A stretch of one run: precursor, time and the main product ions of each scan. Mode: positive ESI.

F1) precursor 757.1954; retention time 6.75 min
737.495 ... 0.74 | 621.411 ... 0.61 | 554.875 ... 0.70 | 554.375 ... 0.77 | 525.343 ... 0.59 | 496.326 ... 0.66 | 467.311 ... 0.91 | 447.292 ... 0.82 | 438.288 ... 0.87 | 409.771 ... 0.66 | 409.266 ... 0.63 | 389.257 ... 0.59 | 325.219 ... 0.54 | 233.176 ... 0.73 | 206.136 ... 0.53 | 186.126 ... 0.57 | 175.130 ... 1.00 | 117.087 ... 0.92.

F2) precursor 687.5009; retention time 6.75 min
291.217 ... 0.23 | 243.179 ... 0.18 | 233.176 ... 0.65 | 231.154 ... 0.16 | 224.170 ... 0.15 | 195.144 ... 0.20 | 175.130 ... 1.00 | 173.150 ... 0.22 | 166.123 ... 0.20 | 159.136 ... 0.15 | 157.119 ... 0.24 | 137.103 ... 0.31 | 118.088 ... 0.19 | 117.086 ... 0.93 | 115.071 ... 0.41 | 108.081 ... 0.63 | 101.092 ... 0.44 | 87.039 ... 0.24.

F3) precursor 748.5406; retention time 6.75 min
505.336 ... 0.26 | 447.295 ... 0.37 | 389.248 ... 0.20 | 337.245 ... 0.22 | 301.200 ... 0.22 | 291.209 ... 0.20 | 244.165 ... 0.37 | 235.160 ... 0.28 | 233.175 ... 0.59 | 215.147 ... 0.38 | 195.148 ... 0.44 | 186.125 ... 0.38 | 175.130 ... 0.70 | 166.122 ... 0.54 | 137.102 ... 0.51 | 117.086 ... 1.00 | 115.071 ... 0.22 | 108.080 ... 0.30.

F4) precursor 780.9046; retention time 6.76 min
679.456 ... 0.07 | 425.298 ... 0.07 | 349.258 ... 0.07 | 291.211 ... 0.11 | 233.172 ... 0.61 | 231.156 ... 0.08 | 204.152 ... 0.07 | 195.144 ... 0.12 | 175.130 ... 0.48 | 166.122 ... 0.10 | 157.117 ... 0.12 | 137.102 ... 0.08 | 117.086 ... 1.00 | 115.070 ... 0.19 | 108.081 ... 0.24 | 101.090 ... 0.12 | 99.074 ... 0.26 | 87.037 ... 0.15.

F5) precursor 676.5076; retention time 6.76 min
366.137 ... 0.13 | 365.136 ... 1.00 | 338.112 ... 0.05 | 337.104 ... 0.51 | 233.167 ... 0.03 | 175.129 ... 0.07 | 117.087 ... 0.09 | 115.107 ... 0.05.

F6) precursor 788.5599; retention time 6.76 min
505.341 ... 0.19 | 447.292 ... 0.27 | 317.889 ... 0.24 | 273.190 ... 0.20 | 244.164 ... 0.29 | 233.171 ... 0.75 | 224.165 ... 0.29 | 215.146 ... 0.44 | 186.123 ... 0.27 | 175.129 ... 0.52 | 166.126 ... 0.36 | 157.119 ... 0.39 | 137.102 ... 0.37 | 117.087 ... 1.00 | 115.070 ... 0.32 | 108.082 ... 0.26 | 101.089 ... 0.22 | 99.077 ... 0.21.

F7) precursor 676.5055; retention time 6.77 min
366.140 ... 0.18 | 365.136 ... 1.00 | 338.103 ... 0.09 | 337.105 ... 0.50 | 233.169 ... 0.08 | 175.130 ... 0.10 | 173.150 ... 0.07 | 117.087 ... 0.10 | 115.107 ... 0.03.

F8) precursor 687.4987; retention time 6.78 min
367.268 ... 0.13 | 349.256 ... 0.13 | 233.172 ... 0.33 | 231.194 ... 0.11 | 214.154 ... 0.18 | 195.147 ... 0.14 | 176.131 ... 0.12 | 175.130 ... 0.64 | 166.127 ... 0.25 | 157.115 ... 0.19 | 137.104 ... 0.23 | 117.085 ... 1.00 | 115.106 ... 0.22 | 115.071 ... 0.24 | 108.080 ... 0.61 | 101.087 ... 0.17 | 99.073 ... 0.17 | 87.038 ... 0.11.

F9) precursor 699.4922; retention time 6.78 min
699.486 ... 1.00 | 697.563 ... 0.25 | 617.462 ... 0.27 | 554.369 ... 0.24 | 467.309 ... 0.30 | 447.288 ... 0.20 | 409.267 ... 0.24 | 380.750 ... 0.28 | 380.247 ... 0.20 | 273.191 ... 0.23 | 248.166 ... 0.23 | 247.826 ... 0.34 | 235.159 ... 0.19 | 215.159 ... 0.26 | 175.128 ... 0.19 | 157.120 ... 0.30 | 117.085 ... 0.27 | 99.076 ... 0.27.

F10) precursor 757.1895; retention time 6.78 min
754.618 ... 0.55 | 753.612 ... 0.52 | 641.437 ... 0.47 | 583.391 ... 0.40 | 554.364 ... 0.56 | 525.348 ... 0.40 | 496.326 ... 0.48 | 438.289 ... 0.77 | 409.267 ... 0.72 | 380.247 ... 0.46 | 247.825 ... 0.74 | 244.169 ... 0.44 | 233.171 ... 0.70 | 215.143 ... 0.57 | 186.122 ... 0.52 | 117.086 ... 1.00 | 115.069 ... 0.38 | 99.074 ... 0.39.

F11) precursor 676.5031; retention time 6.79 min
366.138 ... 0.12 | 365.136 ... 1.00 | 338.112 ... 0.08 | 337.104 ... 0.42 | 337.066 ... 0.03 | 291.218 ... 0.04 | 233.175 ... 0.04 | 175.128 ... 0.05 | 173.154 ... 0.07 | 117.085 ... 0.11 | 115.107 ... 0.08.

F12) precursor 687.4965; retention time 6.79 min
685.458 ... 0.16 | 563.371 ... 0.19 | 425.313 ... 0.16 | 291.215 ... 0.19 | 234.173 ... 0.22 | 233.172 ... 0.49 | 195.147 ... 0.17 | 186.121 ... 0.16 | 176.133 ... 0.20 | 175.130 ... 1.00 | 166.126 ... 0.34 | 157.120 ... 0.30 | 137.102 ... 0.28 | 117.085 ... 0.96 | 115.070 ... 0.34 | 108.080 ... 0.54 | 101.089 ... 0.28 | 87.038 ... 0.20.

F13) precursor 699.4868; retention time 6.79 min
699.494 ... 1.00 | 697.558 ... 0.19 | 697.512 ... 0.26 | 697.018 ... 0.24 | 696.508 ... 0.22 | 617.464 ... 0.42 | 554.865 ... 0.20 | 505.331 ... 0.19 | 467.309 ... 0.25 | 438.795 ... 0.28 | 438.288 ... 0.69 | 409.260 ... 0.22 | 291.215 ... 0.19 | 267.176 ... 0.22 | 186.123 ... 0.24 | 175.129 ... 0.33 | 157.118 ... 0.29 | 117.085 ... 0.22.

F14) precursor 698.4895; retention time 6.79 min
698.484 ... 1.00 | 621.425 ... 0.16 | 617.469 ... 0.39 | 525.352 ... 0.25 | 497.326 ... 0.14 | 468.312 ... 0.12 | 467.809 ... 0.14 | 447.293 ... 0.17 | 438.292 ... 0.26 | 409.763 ... 0.12 | 409.270 ... 0.17 | 325.216 ... 0.20 | 305.866 ... 0.15 | 267.176 ... 0.18 | 248.171 ... 0.12 | 215.143 ... 0.18 | 175.127 ... 0.13 | 117.086 ... 0.21.

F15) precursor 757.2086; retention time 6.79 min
753.629 ... 0.46 | 737.491 ... 0.33 | 583.391 ... 0.62 | 525.351 ... 0.35 | 496.338 ... 0.56 | 467.810 ... 0.52 | 467.314 ... 0.58 | 447.294 ... 0.41 | 389.253 ... 0.36 | 380.242 ... 0.49 | 306.200 ... 0.34 | 273.190 ... 0.43 | 267.177 ... 0.35 | 247.830 ... 0.43 | 233.173 ... 0.48 | 175.129 ... 0.40 | 117.086 ... 1.00 | 99.074 ... 0.41.

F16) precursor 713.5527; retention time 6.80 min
713.556 ... 1.00 | 711.576 ... 0.05 | 711.133 ... 0.06 | 710.128 ... 0.05 | 679.478 ... 0.05 | 494.434 ... 0.05 | 365.149 ... 0.05 | 314.205 ... 0.05 | 273.183 ... 0.09 | 233.173 ... 0.07 | 227.201 ... 0.05 | 199.140 ... 0.06 | 175.129 ... 0.07 | 166.126 ... 0.07 | 117.085 ... 0.05 | 115.105 ... 0.06 | 108.079 ... 0.07 | 99.078 ... 0.05.

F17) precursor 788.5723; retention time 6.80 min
737.496 ... 0.26 | 621.412 ... 0.26 | 603.400 ... 0.23 | 273.185 ... 0.39 | 233.169 ... 0.53 | 224.166 ... 0.27 | 215.152 ... 0.26 | 195.145 ... 0.45 | 186.124 ... 0.43 | 175.128 ... 1.00 | 166.121 ... 0.26 | 157.121 ... 0.41 | 137.104 ... 0.35 | 117.086 ... 0.81 | 115.069 ... 0.24 | 108.081 ... 0.62 | 101.091 ... 0.41 | 99.072 ... 0.36.

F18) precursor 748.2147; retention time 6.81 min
679.463 ... 0.28 | 621.422 ... 0.38 | 447.290 ... 0.43 | 389.251 ... 0.34 | 273.190 ... 0.28 | 244.162 ... 0.40 | 233.172 ... 0.53 | 215.147 ... 0.52 | 195.145 ... 0.83 | 186.120 ... 0.34 | 175.130 ... 0.86 | 166.124 ... 0.74 | 157.117 ... 0.33 | 137.102 ... 0.48 | 117.087 ... 1.00 | 115.070 ... 0.48 | 108.081 ... 0.47 | 99.076 ... 0.42.

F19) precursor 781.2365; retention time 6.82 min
291.214 ... 0.26 | 234.178 ... 0.15 | 233.175 ... 0.37 | 224.166 ... 0.10 | 204.147 ... 0.14 | 195.146 ... 0.21 | 175.129 ... 1.00 | 173.113 ... 0.12 | 166.125 ... 0.22 | 159.134 ... 0.11 | 157.123 ... 0.17 | 137.101 ... 0.17 | 117.086 ... 0.65 | 115.071 ... 0.26 | 108.080 ... 0.33 | 101.089 ... 0.16 | 99.074 ... 0.21 | 87.037 ... 0.14.

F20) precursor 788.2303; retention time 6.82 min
705.509 ... 0.28 | 505.334 ... 0.29 | 447.310 ... 0.28 | 389.249 ... 0.67 | 293.200 ... 0.26 | 273.194 ... 0.29 | 253.840 ... 0.28 | 233.175 ... 0.78 | 215.146 ... 0.41 | 195.146 ... 0.43 | 175.130 ... 1.00 | 166.124 ... 0.86 | 157.119 ... 0.23 | 137.098 ... 0.38 | 118.088 ... 0.24 | 117.087 ... 0.55 | 115.068 ... 0.24 | 108.081 ... 0.49.

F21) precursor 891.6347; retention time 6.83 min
888.618 ... 0.13 | 887.588 ... 0.13 | 621.422 ... 0.13 | 503.103 ... 0.13 | 445.128 ... 0.17 | 429.092 ... 0.23 | 415.042 ... 0.17 | 372.101 ... 0.17 | 371.105 ... 0.21 | 356.074 ... 0.14 | 355.068 ... 1.00 | 299.055 ... 0.13 | 297.082 ... 0.12 | 291.220 ... 0.17 | 244.164 ... 0.13 | 223.063 ... 0.12 | 157.118 ... 0.14 | 117.085 ... 0.23.

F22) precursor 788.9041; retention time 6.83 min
737.493 ... 0.24 | 447.297 ... 0.29 | 302.211 ... 0.22 | 273.191 ... 0.26 | 235.155 ... 0.21 | 234.829 ... 0.22 | 233.173 ... 0.34 | 195.146 ... 0.29 | 175.128 ... 0.65 | 166.126 ... 0.31 | 157.117 ... 0.37 | 133.080 ... 0.21 | 117.086 ... 1.00 | 115.070 ... 0.22 | 108.081 ... 0.65 | 101.092 ... 0.26 | 99.075 ... 0.32 | 87.039 ... 0.22.

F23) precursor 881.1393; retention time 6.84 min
407.294 ... 0.28 | 320.240 ... 0.25 | 291.721 ... 0.24 | 291.215 ... 0.63 | 289.202 ... 0.23 | 262.192 ... 0.44 | 233.174 ... 0.81 | 204.149 ... 0.31 | 195.147 ... 0.46 | 175.130 ... 1.00 | 159.135 ... 0.24 | 157.118 ... 0.52 | 137.103 ... 0.31 | 117.086 ... 0.48 | 115.070 ... 0.58 | 108.079 ... 0.24 | 99.072 ... 0.32 | 87.038 ... 0.25.

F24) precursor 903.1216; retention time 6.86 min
903.123 ... 1.00 | 901.621 ... 0.10 | 901.150 ... 0.08 | 900.659 ... 0.19 | 900.139 ... 0.11 | 899.955 ... 0.08 | 899.695 ... 0.04 | 892.623 ... 0.04 | 853.588 ... 0.07 | 786.199 ... 0.04 | 782.396 ... 0.04 | 737.493 ... 0.04 | 679.444 ... 0.05 | 447.293 ... 0.08 | 389.250 ... 0.05 | 292.948 ... 0.04 | 157.117 ... 0.05 | 81.024 ... 0.04.

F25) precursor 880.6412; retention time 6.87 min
407.303 ... 0.26 | 349.257 ... 0.26 | 291.720 ... 0.24 | 291.213 ... 0.73 | 262.194 ... 0.47 | 233.173 ... 1.00 | 217.104 ... 0.21 | 195.147 ... 0.20 | 175.129 ... 0.59 | 166.126 ... 0.66 | 159.131 ... 0.31 | 157.121 ... 0.48 | 137.104 ... 0.18 | 117.086 ... 0.48 | 115.071 ... 0.28 | 108.079 ... 0.37 | 101.089 ... 0.28 | 99.077 ... 0.24.

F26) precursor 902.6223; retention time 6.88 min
902.621 ... 1.00 | 900.650 ... 0.13 | 900.133 ... 0.04 | 899.675 ... 0.03 | 899.153 ... 0.03 | 873.373 ... 0.03 | 795.560 ... 0.04 | 735.499 ... 0.03 | 542.378 ... 0.03 | 447.270 ... 0.03 | 389.236 ... 0.03 | 331.246 ... 0.03 | 320.103 ... 0.03 | 282.261 ... 0.03 | 233.170 ... 0.05 | 215.141 ... 0.05 | 177.113 ... 0.04 | 117.086 ... 0.04.

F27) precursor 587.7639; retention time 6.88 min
586.052 ... 0.24 | 558.012 ... 0.19 | 483.349 ... 0.18 | 475.996 ... 0.14 | 447.126 ... 0.12 | 367.263 ... 0.11 | 329.963 ... 0.13 | 233.172 ... 0.35 | 210.074 ... 0.11 | 195.145 ... 0.18 | 175.130 ... 0.51 | 166.126 ... 0.21 | 157.122 ... 0.16 | 137.103 ... 0.64 | 117.085 ... 1.00 | 113.119 ... 0.11 | 108.080 ... 0.90 | 101.091 ... 0.21.

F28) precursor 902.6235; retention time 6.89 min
902.624 ... 1.00 | 900.649 ... 0.14 | 900.145 ... 0.10 | 900.064 ... 0.03 | 899.654 ... 0.04 | 796.532 ... 0.03 | 679.482 ... 0.03 | 507.826 ... 0.02 | 505.321 ... 0.02 | 302.207 ... 0.04 | 273.181 ... 0.03 | 233.172 ... 0.02 | 215.170 ... 0.02 | 185.118 ... 0.04 | 175.130 ... 0.03 | 174.065 ... 0.02 | 117.088 ... 0.03 | 99.075 ... 0.02.

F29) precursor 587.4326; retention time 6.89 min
585.446 ... 0.11 | 558.013 ... 0.27 | 541.394 ... 0.15 | 407.308 ... 0.14 | 291.214 ... 0.19 | 263.204 ... 0.11 | 234.179 ... 0.17 | 233.173 ... 0.48 | 176.142 ... 0.11 | 175.131 ... 0.70 | 166.125 ... 0.39 | 157.117 ... 0.10 | 137.101 ... 0.34 | 117.086 ... 1.00 | 115.069 ... 0.27 | 108.080 ... 0.71 | 101.090 ... 0.29 | 87.041 ... 0.16.

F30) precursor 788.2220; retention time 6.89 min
563.383 ... 0.22 | 505.340 ... 0.22 | 244.166 ... 0.26 | 233.175 ... 0.48 | 224.169 ... 0.19 | 215.148 ... 0.23 | 195.144 ... 0.32 | 186.121 ... 0.35 | 175.129 ... 0.56 | 166.123 ... 0.27 | 157.119 ... 0.28 | 137.104 ... 0.40 | 118.088 ... 0.19 | 117.086 ... 1.00 | 115.070 ... 0.32 | 108.080 ... 0.39 | 99.075 ... 0.43 | 87.037 ... 0.38.

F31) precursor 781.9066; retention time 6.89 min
425.294 ... 0.10 | 291.215 ... 0.37 | 253.201 ... 0.13 | 233.173 ... 0.65 | 204.154 ... 0.11 | 195.146 ... 0.10 | 175.129 ... 0.92 | 173.113 ... 0.09 | 166.128 ... 0.12 | 159.133 ... 0.13 | 157.118 ... 0.27 | 137.102 ... 0.52 | 117.086 ... 1.00 | 115.072 ... 0.35 | 108.080 ... 0.46 | 101.090 ... 0.26 | 99.075 ... 0.31 | 87.039 ... 0.22.

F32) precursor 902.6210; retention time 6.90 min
902.622 ... 1.00 | 900.644 ... 0.17 | 900.148 ... 0.09 | 899.666 ... 0.03 | 898.693 ... 0.02 | 622.428 ... 0.02 | 621.439 ... 0.02 | 563.370 ... 0.02 | 476.339 ... 0.02 | 447.284 ... 0.02 | 396.370 ... 0.02 | 337.917 ... 0.02 | 331.222 ... 0.02 | 309.279 ... 0.02 | 273.198 ... 0.03 | 233.171 ... 0.07 | 215.144 ... 0.03 | 175.126 ... 0.02.

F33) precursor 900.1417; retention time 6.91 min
900.149 ... 1.00 | 879.077 ... 0.32 | 870.155 ... 0.30 | 842.622 ... 0.46 | 796.539 ... 0.46 | 795.510 ... 0.38 | 680.470 ... 0.31 | 679.452 ... 0.50 | 677.502 ... 0.30 | 622.427 ... 0.34 | 603.403 ... 0.43 | 563.386 ... 0.37 | 505.329 ... 0.68 | 447.296 ... 0.36 | 391.712 ... 0.33 | 233.176 ... 0.50 | 175.132 ... 0.33 | 157.117 ... 0.35.

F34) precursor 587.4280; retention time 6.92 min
584.515 ... 0.08 | 558.008 ... 0.12 | 349.255 ... 0.09 | 291.215 ... 0.19 | 233.172 ... 0.51 | 204.150 ... 0.24 | 176.134 ... 0.12 | 175.128 ... 0.41 | 166.126 ... 0.20 | 157.117 ... 0.10 | 137.105 ... 0.29 | 118.089 ... 0.11 | 117.086 ... 0.98 | 115.074 ... 0.13 | 108.080 ... 1.00 | 101.090 ... 0.11 | 99.075 ... 0.18 | 87.037 ... 0.14.

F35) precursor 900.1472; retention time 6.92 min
900.147 ... 1.00 | 897.647 ... 0.15 | 851.576 ... 0.13 | 737.495 ... 0.22 | 679.479 ... 0.22 | 563.387 ... 0.18 | 505.342 ... 0.27 | 484.320 ... 0.14 | 447.296 ... 0.26 | 395.368 ... 0.16 | 390.261 ... 0.14 | 387.231 ... 0.15 | 244.163 ... 0.21 | 233.174 ... 0.20 | 186.128 ... 0.20 | 157.103 ... 0.30 | 117.086 ... 0.35 | 115.070 ... 0.15.

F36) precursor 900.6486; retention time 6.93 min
900.653 ... 1.00 | 892.636 ... 0.39 | 795.548 ... 0.33 | 737.522 ... 0.36 | 563.362 ... 0.40 | 505.330 ... 0.87 | 447.312 ... 0.59 | 389.244 ... 0.51 | 302.214 ... 0.71 | 293.201 ... 0.34 | 233.181 ... 0.61 | 206.139 ... 0.48 | 175.128 ... 0.76 | 159.136 ... 0.42 | 157.099 ... 0.55 | 117.085 ... 0.64 | 115.071 ... 0.70 | 99.075 ... 0.40.

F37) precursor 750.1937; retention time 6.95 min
737.511 ... 0.28 | 679.457 ... 0.26 | 621.427 ... 0.29 | 505.341 ... 0.40 | 291.215 ... 0.38 | 233.171 ... 0.69 | 215.146 ... 0.52 | 195.147 ... 0.37 | 186.120 ... 0.33 | 175.130 ... 0.98 | 166.124 ... 0.99 | 157.119 ... 0.25 | 137.102 ... 0.40 | 117.087 ... 1.00 | 115.068 ... 0.33 | 108.080 ... 0.61 | 99.074 ... 0.34 | 87.037 ... 0.33.

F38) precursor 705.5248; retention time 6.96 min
703.517 ... 0.07 | 367.123 ... 0.05 | 366.139 ... 0.16 | 365.134 ... 1.00 | 349.249 ... 0.06 | 297.246 ... 0.05 | 291.213 ... 0.04 | 233.173 ... 0.05 | 227.199 ... 0.04 | 175.127 ... 0.12 | 174.147 ... 0.04 | 166.125 ... 0.07 | 117.085 ... 0.30 | 115.105 ... 0.13 | 115.071 ... 0.05 | 108.079 ... 0.07 | 87.039 ... 0.04 | 81.024 ... 0.03.

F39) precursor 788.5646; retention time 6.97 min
737.503 ... 0.30 | 621.420 ... 0.48 | 563.378 ... 0.29 | 447.295 ... 0.29 | 291.215 ... 0.50 | 273.180 ... 0.41 | 233.174 ... 0.81 | 215.148 ... 0.49 | 195.803 ... 0.32 | 195.147 ... 0.31 | 175.130 ... 0.50 | 166.123 ... 0.41 | 157.120 ... 0.48 | 137.105 ... 0.40 | 117.086 ... 1.00 | 108.078 ... 0.48 | 99.073 ... 0.53 | 87.036 ... 0.29.

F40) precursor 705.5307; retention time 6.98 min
702.618 ... 0.06 | 444.274 ... 0.05 | 367.275 ... 0.05 | 366.139 ... 0.27 | 365.134 ... 1.00 | 320.233 ... 0.05 | 286.855 ... 0.08 | 283.262 ... 0.06 | 273.187 ... 0.05 | 234.175 ... 0.05 | 233.172 ... 0.12 | 232.803 ... 0.07 | 227.202 ... 0.05 | 175.132 ... 0.24 | 173.148 ... 0.15 | 117.086 ... 0.27 | 115.104 ... 0.14 | 115.073 ... 0.05.

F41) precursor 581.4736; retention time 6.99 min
581.473 ... 1.00 | 579.853 ... 0.07 | 579.365 ... 0.06 | 578.653 ... 0.13 | 563.506 ... 0.07 | 558.012 ... 0.10 | 423.226 ... 0.07 | 412.376 ... 0.06 | 411.365 ... 0.12 | 400.708 ... 0.09 | 346.024 ... 0.07 | 322.869 ... 0.08 | 299.255 ... 0.09 | 233.110 ... 0.08 | 167.106 ... 0.06 | 165.153 ... 0.06 | 117.086 ... 0.07 | 85.095 ... 0.11.

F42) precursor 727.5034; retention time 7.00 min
727.503 ... 1.00 | 725.829 ... 0.25 | 725.602 ... 0.21 | 725.572 ... 0.20 | 725.485 ... 0.28 | 725.183 ... 0.11 | 725.023 ... 0.15 | 707.516 ... 0.11 | 685.435 ... 0.24 | 677.463 ... 0.13 | 665.462 ... 0.23 | 309.278 ... 0.16 | 272.245 ... 0.11 | 238.136 ... 0.13 | 233.129 ... 0.12 | 157.100 ... 0.11 | 117.085 ... 0.18 | 87.039 ... 0.11.

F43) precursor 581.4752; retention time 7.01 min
581.475 ... 1.00 | 579.494 ... 0.04 | 578.669 ... 0.06 | 578.542 ... 0.06 | 413.381 ... 0.04 | 411.346 ... 0.10 | 411.065 ... 0.04 | 396.362 ... 0.05 | 395.364 ... 0.06 | 379.116 ... 0.04 | 311.959 ... 0.04 | 293.207 ... 0.04 | 282.276 ... 0.04 | 267.160 ... 0.05 | 184.073 ... 0.05 | 169.117 ... 0.04 | 142.092 ... 0.04 | 115.959 ... 0.04.

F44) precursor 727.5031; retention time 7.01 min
727.500 ... 1.00 | 725.832 ... 0.39 | 725.601 ... 0.21 | 725.558 ... 0.30 | 725.502 ... 0.54 | 725.023 ... 0.16 | 724.824 ... 0.15 | 686.439 ... 0.15 | 665.457 ... 0.14 | 664.461 ... 0.29 | 519.158 ... 0.14 | 397.377 ... 0.17 | 389.254 ... 0.16 | 279.240 ... 0.15 | 269.246 ... 0.15 | 243.175 ... 0.15 | 233.169 ... 0.15 | 146.108 ... 0.15.

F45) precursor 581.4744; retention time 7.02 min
581.478 ... 1.00 | 579.439 ... 0.11 | 579.323 ... 0.08 | 578.666 ... 0.14 | 578.392 ... 0.07 | 562.369 ... 0.06 | 558.027 ... 0.08 | 539.480 ... 0.06 | 537.539 ... 0.07 | 411.361 ... 0.32 | 395.368 ... 0.09 | 282.029 ... 0.06 | 262.259 ... 0.07 | 189.112 ... 0.06 | 171.096 ... 0.07 | 166.121 ... 0.08 | 153.121 ... 0.06 | 123.079 ... 0.06.

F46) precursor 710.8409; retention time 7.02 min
708.575 ... 0.03 | 708.483 ... 0.04 | 707.586 ... 0.11 | 707.533 ... 0.04 | 707.129 ... 0.03 | 367.145 ... 0.09 | 366.136 ... 0.35 | 365.134 ... 1.00 | 302.215 ... 0.03 | 232.840 ... 0.04 | 195.150 ... 0.04 | 175.131 ... 0.05 | 157.115 ... 0.03 | 117.089 ... 0.03.

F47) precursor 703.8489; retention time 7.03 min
686.940 ... 0.06 | 409.270 ... 0.04 | 366.136 ... 0.15 | 365.137 ... 1.00 | 349.254 ... 0.05 | 325.894 ... 0.06 | 296.189 ... 0.04 | 233.172 ... 0.11 | 204.158 ... 0.07 | 195.144 ... 0.07 | 175.125 ... 0.07 | 166.127 ... 0.07 | 145.118 ... 0.04 | 137.102 ... 0.13 | 117.086 ... 0.21 | 108.080 ... 0.10 | 101.090 ... 0.05 | 87.037 ... 0.07.

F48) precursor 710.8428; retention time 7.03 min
708.582 ... 0.11 | 708.525 ... 0.05 | 707.576 ... 0.20 | 707.490 ... 0.09 | 672.447 ... 0.04 | 619.398 ... 0.04 | 563.377 ... 0.06 | 506.343 ... 0.04 | 389.260 ... 0.04 | 367.145 ... 0.05 | 366.140 ... 0.22 | 365.135 ... 1.00 | 293.721 ... 0.04 | 262.189 ... 0.04 | 175.129 ... 0.10 | 117.088 ... 0.12 | 108.080 ... 0.07 | 81.029 ... 0.04.

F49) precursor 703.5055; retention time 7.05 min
700.587 ... 0.06 | 699.580 ... 0.06 | 465.361 ... 0.06 | 380.748 ... 0.06 | 365.133 ... 1.00 | 349.255 ... 0.09 | 309.282 ... 0.07 | 309.205 ... 0.07 | 233.166 ... 0.07 | 224.170 ... 0.12 | 175.128 ... 0.20 | 157.118 ... 0.07 | 137.100 ... 0.13 | 117.086 ... 0.30 | 115.108 ... 0.07 | 115.069 ... 0.12 | 108.083 ... 0.05 | 99.080 ... 0.07.

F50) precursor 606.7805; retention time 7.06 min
604.454 ... 0.14 | 425.310 ... 0.12 | 406.978 ... 0.13 | 309.224 ... 0.16 | 292.216 ... 0.13 | 291.210 ... 0.25 | 290.170 ... 0.19 | 233.174 ... 0.25 | 204.152 ... 0.17 | 195.147 ... 0.24 | 175.130 ... 1.00 | 166.123 ... 0.45 | 157.119 ... 0.12 | 117.088 ... 0.68 | 115.071 ... 0.29 | 108.082 ... 0.20 | 101.091 ... 0.16 | 99.076 ... 0.18.

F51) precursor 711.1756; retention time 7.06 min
709.458 ... 0.10 | 708.594 ... 0.19 | 708.465 ... 0.11 | 707.578 ... 0.31 | 679.458 ... 0.14 | 603.402 ... 0.13 | 412.353 ... 0.11 | 367.138 ... 0.26 | 366.137 ... 0.54 | 365.134 ... 1.00 | 244.165 ... 0.14 | 233.174 ... 0.20 | 224.167 ... 0.10 | 195.146 ... 0.10 | 175.128 ... 0.16 | 118.088 ... 0.09 | 115.071 ... 0.16 | 108.079 ... 0.14.

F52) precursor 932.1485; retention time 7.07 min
932.146 ... 1.00 | 930.644 ... 0.28 | 929.672 ... 0.11 | 929.177 ... 0.15 | 928.672 ... 0.10 | 900.128 ... 0.06 | 728.970 ... 0.06 | 622.424 ... 0.06 | 621.428 ... 0.07 | 564.393 ... 0.06 | 447.288 ... 0.06 | 398.259 ... 0.09 | 389.769 ... 0.06 | 351.239 ... 0.06 | 244.161 ... 0.09 | 233.176 ... 0.11 | 207.138 ... 0.07 | 117.087 ... 0.11.

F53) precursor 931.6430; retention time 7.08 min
931.639 ... 1.00 | 929.671 ... 0.12 | 929.167 ... 0.06 | 928.157 ... 0.07 | 819.679 ... 0.05 | 757.286 ... 0.05 | 621.424 ... 0.06 | 590.410 ... 0.05 | 563.400 ... 0.05 | 337.103 ... 0.06 | 244.159 ... 0.06 | 206.132 ... 0.05 | 186.127 ... 0.07 | 175.129 ... 0.12 | 166.127 ... 0.05 | 157.098 ... 0.05 | 115.064 ... 0.06 | 99.076 ... 0.07.

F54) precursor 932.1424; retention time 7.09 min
932.147 ... 1.00 | 930.627 ... 0.12 | 930.174 ... 0.13 | 929.671 ... 0.05 | 929.158 ... 0.09 | 928.673 ... 0.03 | 911.636 ... 0.05 | 739.515 ... 0.03 | 737.499 ... 0.03 | 521.794 ... 0.03 | 505.330 ... 0.03 | 389.260 ... 0.05 | 331.228 ... 0.03 | 233.169 ... 0.06 | 215.144 ... 0.03 | 186.121 ... 0.06 | 175.131 ... 0.05 | 174.117 ... 0.03.

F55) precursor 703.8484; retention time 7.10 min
555.324 ... 0.06 | 366.138 ... 0.09 | 365.136 ... 1.00 | 331.240 ... 0.05 | 309.278 ... 0.10 | 294.277 ... 0.06 | 293.219 ... 0.04 | 292.229 ... 0.05 | 291.218 ... 0.11 | 233.170 ... 0.12 | 231.149 ... 0.05 | 215.149 ... 0.07 | 204.090 ... 0.04 | 175.130 ... 0.34 | 166.123 ... 0.19 | 138.050 ... 0.07 | 137.102 ... 0.10 | 117.085 ... 0.29.

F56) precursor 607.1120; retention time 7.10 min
605.470 ... 0.12 | 483.355 ... 0.10 | 411.363 ... 0.10 | 366.134 ... 0.09 | 291.216 ... 0.22 | 234.178 ... 0.13 | 233.172 ... 0.45 | 204.156 ... 0.15 | 196.151 ... 0.09 | 195.143 ... 0.17 | 175.128 ... 0.60 | 166.125 ... 0.20 | 137.102 ... 0.81 | 117.085 ... 1.00 | 108.080 ... 0.76 | 101.091 ... 0.19 | 99.076 ... 0.24 | 87.036 ... 0.16.

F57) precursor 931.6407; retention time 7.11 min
931.645 ... 1.00 | 929.661 ... 0.14 | 929.160 ... 0.10 | 928.953 ... 0.03 | 928.654 ... 0.04 | 911.630 ... 0.05 | 862.524 ... 0.03 | 795.544 ... 0.04 | 679.469 ... 0.05 | 386.945 ... 0.03 | 368.273 ... 0.03 | 302.728 ... 0.03 | 235.162 ... 0.04 | 234.174 ... 0.03 | 220.144 ... 0.03 | 175.124 ... 0.03 | 157.103 ... 0.05 | 117.085 ... 0.03.

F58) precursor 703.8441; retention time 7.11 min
701.499 ... 0.06 | 623.507 ... 0.04 | 483.351 ... 0.04 | 366.132 ... 0.08 | 365.135 ... 1.00 | 283.258 ... 0.05 | 263.191 ... 0.04 | 255.235 ... 0.04 | 233.175 ... 0.15 | 216.140 ... 0.04 | 175.129 ... 0.15 | 166.123 ... 0.11 | 164.151 ... 0.04 | 137.099 ... 0.06 | 117.086 ... 0.26 | 115.069 ... 0.04 | 108.078 ... 0.07 | 87.037 ... 0.05.

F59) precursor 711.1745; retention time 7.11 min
709.592 ... 0.15 | 708.597 ... 0.15 | 707.585 ... 0.17 | 707.468 ... 0.10 | 505.335 ... 0.10 | 447.289 ... 0.13 | 367.139 ... 0.13 | 366.137 ... 0.97 | 365.135 ... 1.00 | 302.212 ... 0.11 | 233.170 ... 0.19 | 224.167 ... 0.14 | 215.149 ... 0.17 | 214.135 ... 0.10 | 175.129 ... 0.09 | 137.100 ... 0.15 | 117.088 ... 0.48 | 87.039 ... 0.08.

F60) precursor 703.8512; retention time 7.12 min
484.368 ... 0.08 | 483.381 ... 0.08 | 366.140 ... 0.25 | 365.135 ... 1.00 | 329.918 ... 0.08 | 291.215 ... 0.09 | 255.222 ... 0.09 | 233.171 ... 0.22 | 176.135 ... 0.11 | 175.127 ... 0.21 | 166.123 ... 0.26 | 137.102 ... 0.23 | 118.089 ... 0.07 | 117.087 ... 0.19 | 115.071 ... 0.15 | 108.081 ... 0.16 | 101.089 ... 0.07 | 99.073 ... 0.10.

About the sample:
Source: Homo sapiens
Acquired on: maXis
Clinical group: healthy
Material: skin
Data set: DrugMetabolism
Tags: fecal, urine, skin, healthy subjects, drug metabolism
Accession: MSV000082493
